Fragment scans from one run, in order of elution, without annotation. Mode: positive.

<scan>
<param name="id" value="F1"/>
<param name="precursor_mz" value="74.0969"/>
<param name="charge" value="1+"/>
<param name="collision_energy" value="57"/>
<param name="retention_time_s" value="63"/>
<m_z>56.0500 57.0705 74.0970</m_z>
<rel_int>1 7 100</rel_int>
</scan>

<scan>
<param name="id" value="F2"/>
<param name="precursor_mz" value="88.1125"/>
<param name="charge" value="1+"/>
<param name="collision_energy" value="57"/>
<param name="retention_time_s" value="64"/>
<m_z>60.0814 70.0657 88.1126</m_z>
<rel_int>8 12 100</rel_int>
</scan>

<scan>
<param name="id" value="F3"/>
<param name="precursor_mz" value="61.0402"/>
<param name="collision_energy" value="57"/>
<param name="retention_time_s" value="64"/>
<m_z>61.0402</m_z>
<rel_int>100</rel_int>
</scan>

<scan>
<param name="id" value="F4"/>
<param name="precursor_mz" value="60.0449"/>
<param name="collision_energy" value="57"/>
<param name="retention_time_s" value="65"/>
<m_z>60.0450 60.0814</m_z>
<rel_int>100 3</rel_int>
</scan>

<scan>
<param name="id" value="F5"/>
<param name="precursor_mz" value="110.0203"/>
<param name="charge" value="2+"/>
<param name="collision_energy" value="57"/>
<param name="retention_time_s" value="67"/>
<m_z>82.0657 87.0047 96.0097 113.9642 137.8252 141.7162 169.1490 180.5196</m_z>
<rel_int>21 100 32 26 18 17 18 16</rel_int>
</scan>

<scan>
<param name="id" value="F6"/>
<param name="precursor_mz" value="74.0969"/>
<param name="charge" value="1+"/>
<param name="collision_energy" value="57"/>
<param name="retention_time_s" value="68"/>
<m_z>56.0501 57.0705 74.0970</m_z>
<rel_int>1 6 100</rel_int>
</scan>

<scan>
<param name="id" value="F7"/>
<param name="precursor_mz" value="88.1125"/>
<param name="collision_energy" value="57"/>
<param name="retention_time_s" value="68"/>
<m_z>60.0814 70.0657 76.9912 88.1126</m_z>
<rel_int>7 12 2 100</rel_int>
</scan>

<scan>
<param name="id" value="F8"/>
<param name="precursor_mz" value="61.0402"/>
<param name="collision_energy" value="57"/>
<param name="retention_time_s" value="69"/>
<m_z>61.0402</m_z>
<rel_int>100</rel_int>
</scan>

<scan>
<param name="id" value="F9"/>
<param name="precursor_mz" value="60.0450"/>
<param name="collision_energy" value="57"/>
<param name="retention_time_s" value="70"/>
<m_z>60.0450 60.0813</m_z>
<rel_int>100 3</rel_int>
</scan>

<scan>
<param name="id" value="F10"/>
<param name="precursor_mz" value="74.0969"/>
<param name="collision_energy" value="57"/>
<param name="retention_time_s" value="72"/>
<m_z>56.0501 57.0705 74.0969</m_z>
<rel_int>1 6 100</rel_int>
</scan>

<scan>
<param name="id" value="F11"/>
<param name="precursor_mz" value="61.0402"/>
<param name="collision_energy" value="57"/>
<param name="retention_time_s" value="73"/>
<m_z>61.0402</m_z>
<rel_int>100</rel_int>
</scan>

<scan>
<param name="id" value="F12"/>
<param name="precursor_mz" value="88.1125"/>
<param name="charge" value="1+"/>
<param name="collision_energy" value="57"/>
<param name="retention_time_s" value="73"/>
<m_z>60.0814 70.0657 88.1125</m_z>
<rel_int>6 12 100</rel_int>
</scan>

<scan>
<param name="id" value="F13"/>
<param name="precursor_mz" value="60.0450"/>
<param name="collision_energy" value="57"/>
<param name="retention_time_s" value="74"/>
<m_z>60.0450 60.0813</m_z>
<rel_int>100 3</rel_int>
</scan>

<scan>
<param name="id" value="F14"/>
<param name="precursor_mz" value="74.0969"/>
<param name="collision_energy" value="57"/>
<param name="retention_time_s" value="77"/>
<m_z>56.0501 57.0705 57.8915 74.0969</m_z>
<rel_int>1 7 1 100</rel_int>
</scan>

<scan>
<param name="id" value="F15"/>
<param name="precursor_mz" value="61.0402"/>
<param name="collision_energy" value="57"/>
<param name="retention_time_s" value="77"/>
<m_z>61.0402</m_z>
<rel_int>100</rel_int>
</scan>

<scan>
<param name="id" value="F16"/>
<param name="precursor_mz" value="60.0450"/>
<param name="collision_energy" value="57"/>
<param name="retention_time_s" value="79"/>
<m_z>60.0449 60.0814</m_z>
<rel_int>100 3</rel_int>
</scan>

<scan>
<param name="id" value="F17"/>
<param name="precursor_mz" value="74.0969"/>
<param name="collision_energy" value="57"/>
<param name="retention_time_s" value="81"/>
<m_z>56.0502 57.0704 74.0969</m_z>
<rel_int>1 7 100</rel_int>
</scan>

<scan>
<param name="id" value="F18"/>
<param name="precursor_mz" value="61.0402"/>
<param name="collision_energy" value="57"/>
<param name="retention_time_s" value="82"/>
<m_z>61.0402</m_z>
<rel_int>100</rel_int>
</scan>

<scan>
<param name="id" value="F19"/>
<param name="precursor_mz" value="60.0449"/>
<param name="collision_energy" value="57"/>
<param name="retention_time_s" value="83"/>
<m_z>60.0450 60.0813</m_z>
<rel_int>100 3</rel_int>
</scan>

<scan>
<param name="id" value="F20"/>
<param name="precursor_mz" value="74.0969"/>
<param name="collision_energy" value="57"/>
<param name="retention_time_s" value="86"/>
<m_z>57.0705 74.0969</m_z>
<rel_int>7 100</rel_int>
</scan>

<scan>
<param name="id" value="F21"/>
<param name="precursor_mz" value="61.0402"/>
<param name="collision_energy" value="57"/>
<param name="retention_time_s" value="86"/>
<m_z>54.0248 56.0654 61.0402</m_z>
<rel_int>1 1 100</rel_int>
</scan>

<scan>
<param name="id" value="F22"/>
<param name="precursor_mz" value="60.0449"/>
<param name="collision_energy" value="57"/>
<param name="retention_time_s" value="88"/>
<m_z>60.0450 60.0815</m_z>
<rel_int>100 3</rel_int>
</scan>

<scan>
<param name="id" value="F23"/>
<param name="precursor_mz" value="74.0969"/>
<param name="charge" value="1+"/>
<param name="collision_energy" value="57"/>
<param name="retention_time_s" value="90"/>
<m_z>57.0705 58.0657 59.0735 74.0969</m_z>
<rel_int>1 33 20 100</rel_int>
</scan>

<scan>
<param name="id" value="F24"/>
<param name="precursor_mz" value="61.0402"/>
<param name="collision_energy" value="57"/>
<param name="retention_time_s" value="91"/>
<m_z>52.0387 61.0402</m_z>
<rel_int>1 100</rel_int>
</scan>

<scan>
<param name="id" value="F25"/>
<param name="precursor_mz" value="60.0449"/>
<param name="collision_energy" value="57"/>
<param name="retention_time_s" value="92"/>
<m_z>54.9014 60.0450</m_z>
<rel_int>1 100</rel_int>
</scan>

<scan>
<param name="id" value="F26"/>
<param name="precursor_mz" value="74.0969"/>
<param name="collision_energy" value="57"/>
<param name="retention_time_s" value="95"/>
<m_z>57.0705 58.0657 59.0735 74.0969</m_z>
<rel_int>2 7 4 100</rel_int>
</scan>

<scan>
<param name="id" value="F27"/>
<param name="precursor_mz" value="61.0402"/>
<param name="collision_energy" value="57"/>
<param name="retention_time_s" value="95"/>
<m_z>60.9275 61.0402</m_z>
<rel_int>1 100</rel_int>
</scan>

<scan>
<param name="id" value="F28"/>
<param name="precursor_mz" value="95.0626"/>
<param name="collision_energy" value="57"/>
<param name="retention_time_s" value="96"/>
<m_z>53.0391 54.0425 66.0426 68.0581 79.0377 79.0418 80.0454</m_z>
<rel_int>15 29 12 32 20 19 100</rel_int>
</scan>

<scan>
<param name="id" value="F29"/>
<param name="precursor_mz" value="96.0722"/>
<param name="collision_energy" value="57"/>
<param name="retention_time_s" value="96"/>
<m_z>54.0424 55.0458 67.0459 68.0579 69.0614 79.0374 80.0407 80.0454 81.0430 81.0487 96.0721</m_z>
<rel_int>1 1 1 1 2 1 1 2 1 4 100</rel_int>
</scan>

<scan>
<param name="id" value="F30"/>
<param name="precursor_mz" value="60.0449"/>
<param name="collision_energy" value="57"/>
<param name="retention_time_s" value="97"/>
<m_z>60.0449 60.0814</m_z>
<rel_int>100 2</rel_int>
</scan>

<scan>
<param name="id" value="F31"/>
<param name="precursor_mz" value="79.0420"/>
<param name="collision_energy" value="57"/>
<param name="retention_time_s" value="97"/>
<m_z>50.0155 51.0233 52.0313 63.8676 63.9982 65.5748 66.7724 79.0421</m_z>
<rel_int>19 14 48 13 23 10 12 100</rel_int>
</scan>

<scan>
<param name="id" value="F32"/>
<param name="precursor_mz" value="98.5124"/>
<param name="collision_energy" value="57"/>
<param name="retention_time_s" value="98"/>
<m_z>55.9349 56.9429 70.0658 72.9377 87.0043 90.9481 91.9476</m_z>
<rel_int>44 100 27 96 34 59 23</rel_int>
</scan>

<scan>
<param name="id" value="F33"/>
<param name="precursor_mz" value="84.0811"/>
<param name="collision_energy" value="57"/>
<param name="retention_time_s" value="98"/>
<m_z>56.0500 84.0812</m_z>
<rel_int>51 100</rel_int>
</scan>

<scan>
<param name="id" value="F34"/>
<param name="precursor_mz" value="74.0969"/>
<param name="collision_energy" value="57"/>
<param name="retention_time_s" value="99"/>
<m_z>57.0705 58.0657 59.0736 74.0969</m_z>
<rel_int>5 3 3 100</rel_int>
</scan>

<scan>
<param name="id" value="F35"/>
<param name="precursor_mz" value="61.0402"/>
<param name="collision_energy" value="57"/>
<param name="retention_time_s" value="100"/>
<m_z>61.0402</m_z>
<rel_int>100</rel_int>
</scan>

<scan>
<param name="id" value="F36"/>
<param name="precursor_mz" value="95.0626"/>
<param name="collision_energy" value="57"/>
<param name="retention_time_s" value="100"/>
<m_z>53.0391 54.0425 66.0424 68.0581 79.0378 79.0422 80.0454 81.0535</m_z>
<rel_int>21 31 14 38 25 21 100 14</rel_int>
</scan>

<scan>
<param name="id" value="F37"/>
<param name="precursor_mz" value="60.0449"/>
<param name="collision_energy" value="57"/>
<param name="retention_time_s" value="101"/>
<m_z>60.0449 60.0815</m_z>
<rel_int>100 2</rel_int>
</scan>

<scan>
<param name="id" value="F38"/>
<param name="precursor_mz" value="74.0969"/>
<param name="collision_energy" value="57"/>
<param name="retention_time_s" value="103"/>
<m_z>56.0500 57.0704 58.0657 74.0969</m_z>
<rel_int>1 8 2 100</rel_int>
</scan>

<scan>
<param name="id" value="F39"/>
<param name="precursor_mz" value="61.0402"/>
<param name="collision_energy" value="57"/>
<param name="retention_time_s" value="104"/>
<m_z>53.0181 61.0402</m_z>
<rel_int>1 100</rel_int>
</scan>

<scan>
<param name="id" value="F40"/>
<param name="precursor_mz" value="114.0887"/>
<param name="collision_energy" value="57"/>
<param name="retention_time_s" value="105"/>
<m_z>72.0448 86.0717 88.1251 104.0822</m_z>
<rel_int>21 100 5 16</rel_int>
</scan>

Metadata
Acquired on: Thermo Q Exactive HF hybrid Orbitrap
This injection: material: bacterial growth medium; medium: Brain Heart Infusion; run type: medium control; chromatography: HILIC; ACQUITY UPLC BEH Amide (150 x 2.1mm,1.7um)
Title: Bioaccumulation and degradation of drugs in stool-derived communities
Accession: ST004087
